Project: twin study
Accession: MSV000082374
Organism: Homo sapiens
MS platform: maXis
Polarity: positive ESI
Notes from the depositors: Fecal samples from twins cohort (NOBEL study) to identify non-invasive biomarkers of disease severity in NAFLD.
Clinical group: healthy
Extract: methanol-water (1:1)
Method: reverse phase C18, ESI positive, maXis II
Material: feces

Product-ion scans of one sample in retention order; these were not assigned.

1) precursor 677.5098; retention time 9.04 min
128.0337   2
165.0895   3
173.1218   2
241.2058   1
247.1714   1
303.2829   2
317.1568   1
348.2526   9
388.3851   1
397.2714   3
417.2805   4
435.2843   15
436.2872   2
544.4695   1
590.4780   13
591.4869   2
592.4769   2
618.4941   1
659.4949   3
675.4690   1
675.5138   2
677.5107   100

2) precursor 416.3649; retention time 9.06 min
97.0982   6
121.0663   3
122.0706   4
123.0787   11
135.0776   5
138.0663   6
150.0668   11
151.0751   80
152.0781   12
164.0826   4
177.0900   4
191.1060   23
192.1142   4
201.1246   3
205.1207   3
369.3119   4
416.3648   100

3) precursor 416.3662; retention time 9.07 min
82.0705   4
121.0636   3
123.0779   10
125.1272   4
131.0867   6
145.1007   3
148.0675   3
150.0649   9
151.0756   69
152.0839   10
163.0678   5
163.1185   7
164.0781   6
164.1040   3
177.0892   6
178.0856   4
191.1049   22
192.1108   5
205.1292   6
298.2834   3
398.3459   4
416.3651   100

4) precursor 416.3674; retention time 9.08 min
95.0883   3
97.1025   5
111.1146   2
150.0674   5
151.0749   56
152.0790   7
174.9801   2
175.0822   3
177.0931   4
178.0964   4
179.1099   4
191.1050   11
219.1311   4
220.1423   4
275.1996   3
341.2373   3
416.3669   100

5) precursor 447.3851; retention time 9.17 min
81.0709   6
135.0807   27
138.0708   6
139.0757   7
162.1088   9
163.0759   9
165.0914   98
166.0931   21
167.0712   8
179.1032   8
181.0832   8
191.1050   6
203.1548   7
307.2823   7
357.1979   7
401.3737   6
429.3723   87
430.3744   34
431.3766   10
445.2733   7
445.3242   8
447.3849   100

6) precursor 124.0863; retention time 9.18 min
83.0608   2
124.0870   100

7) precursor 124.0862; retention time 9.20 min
82.0635   5
83.0573   6
84.0444   4
107.0632   7
124.0852   100

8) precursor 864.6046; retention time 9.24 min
137.1377   8
150.0400   9
165.0888   18
166.0904   19
178.0670   10
180.0873   25
190.0689   9
194.0658   9
205.0790   15
206.0830   19
207.0914   100
208.0768   10
235.0976   60
291.1460   25
306.1737   22
307.1706   21
352.1885   9
362.2180   18
408.2268   15
418.2239   44
436.2332   39
437.2423   16

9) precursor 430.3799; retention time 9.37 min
137.0952   3
149.0960   3
163.1113   6
164.0826   7
165.0905   56
166.0938   5
177.0911   3
191.1055   3
205.1223   7
219.1386   3
289.2144   2
303.2304   2
430.3805   100

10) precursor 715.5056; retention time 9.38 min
165.0896   7
188.0827   4
203.1048   8
213.1024   5
214.1064   4
229.1337   13
273.1252   6
275.1384   12
288.1465   13
289.1522   26
299.1420   12
346.1307   4
363.1678   9
376.1762   10
377.1886   5
389.1846   6
414.3020   9
436.2080   5
449.2078   26
450.2132   6
713.4940   5
715.5054   100

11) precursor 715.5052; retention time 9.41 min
165.0895   2
188.0833   3
203.1043   5
213.1034   3
229.1370   4
254.1178   3
273.1229   4
275.1387   6
288.1457   5
289.1535   10
299.1412   4
301.1526   2
361.1596   3
363.1718   4
375.1725   3
376.1781   5
377.1875   3
437.2059   2
449.2079   11
539.4205   4
713.4929   5
715.5049   100

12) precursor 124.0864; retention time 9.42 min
83.0587   11
124.0848   100

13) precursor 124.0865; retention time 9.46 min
123.0902   5
123.9645   10
124.0364   8
124.0865   100

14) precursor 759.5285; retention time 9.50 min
288.1500   4
289.1525   9
299.1433   4
389.1841   7
435.1845   6
447.1918   11
448.2000   6
449.2106   5
713.4877   100
714.4908   55
715.4901   11
716.5020   4

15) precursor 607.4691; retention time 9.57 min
94.0729   2
159.1165   1
162.0716   2
175.1474   2
176.0638   1
178.0868   2
210.1280   2
215.1767   3
217.1645   2
233.2297   1
323.1344   1
325.2138   8
326.2181   2
333.2326   2
383.1838   2
495.4076   3
566.5523   2
593.4720   2
604.4843   4
605.4486   14
605.5312   4
607.4714   100

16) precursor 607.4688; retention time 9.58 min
109.1020   3
119.0837   3
120.0882   3
141.0703   2
157.1003   3
161.1264   2
162.1325   3
187.1425   2
189.0864   2
197.1267   3
255.1144   3
260.2140   2
283.2640   2
325.2162   13
356.2533   3
357.2039   2
363.2484   2
366.7909   3
433.4163   2
503.2777   3
605.4490   9
607.4713   100

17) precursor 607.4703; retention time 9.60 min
97.0588   6
133.0971   8
135.1139   4
177.0905   4
253.1917   5
284.9825   3
325.2105   6
326.2234   4
335.1466   4
425.3535   6
448.2845   5
452.3540   3
453.3670   4
545.4316   3
568.4130   5
587.5112   3
603.9943   3
604.3663   3
604.4227   4
604.4790   4
605.4261   3
607.4736   100

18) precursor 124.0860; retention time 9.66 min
79.0517   7
80.0465   6
84.0485   5
124.0857   100

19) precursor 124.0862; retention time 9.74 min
83.0577   5
107.0734   3
124.0855   100

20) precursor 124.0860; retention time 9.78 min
83.0609   7
107.0641   2
122.0940   4
124.0854   100

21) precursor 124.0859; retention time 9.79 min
83.0603   9
84.0470   6
110.0830   2
124.0857   100

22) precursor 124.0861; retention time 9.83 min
83.0588   7
124.0866   100

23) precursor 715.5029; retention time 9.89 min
203.1059   9
229.1311   6
252.1012   4
254.1165   9
288.1426   4
289.1545   17
290.1581   5
299.1379   19
347.1413   5
361.1563   5
363.1693   8
375.1716   5
376.1777   14
377.1857   6
389.1876   7
436.1954   5
437.2070   6
449.2053   31
450.2076   7
539.4172   5
713.4894   5
715.5037   100

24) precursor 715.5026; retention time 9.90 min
203.1061   9
229.1336   8
252.1011   5
254.1169   9
288.1453   6
289.1544   19
299.1381   16
301.1551   5
333.1613   5
361.1542   7
363.1688   9
375.1682   5
376.1758   15
377.1827   8
389.1820   5
431.1974   4
436.1975   5
437.2071   5
449.2061   27
450.2092   9
539.4204   4
715.5026   100

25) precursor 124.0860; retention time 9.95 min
83.0602   12
107.0568   4
124.0867   100

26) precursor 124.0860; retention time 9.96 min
83.0603   4
84.0163   1
85.0391   1
124.0857   100

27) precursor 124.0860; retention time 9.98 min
83.0669   5
107.0573   3
110.0770   2
124.0859   100
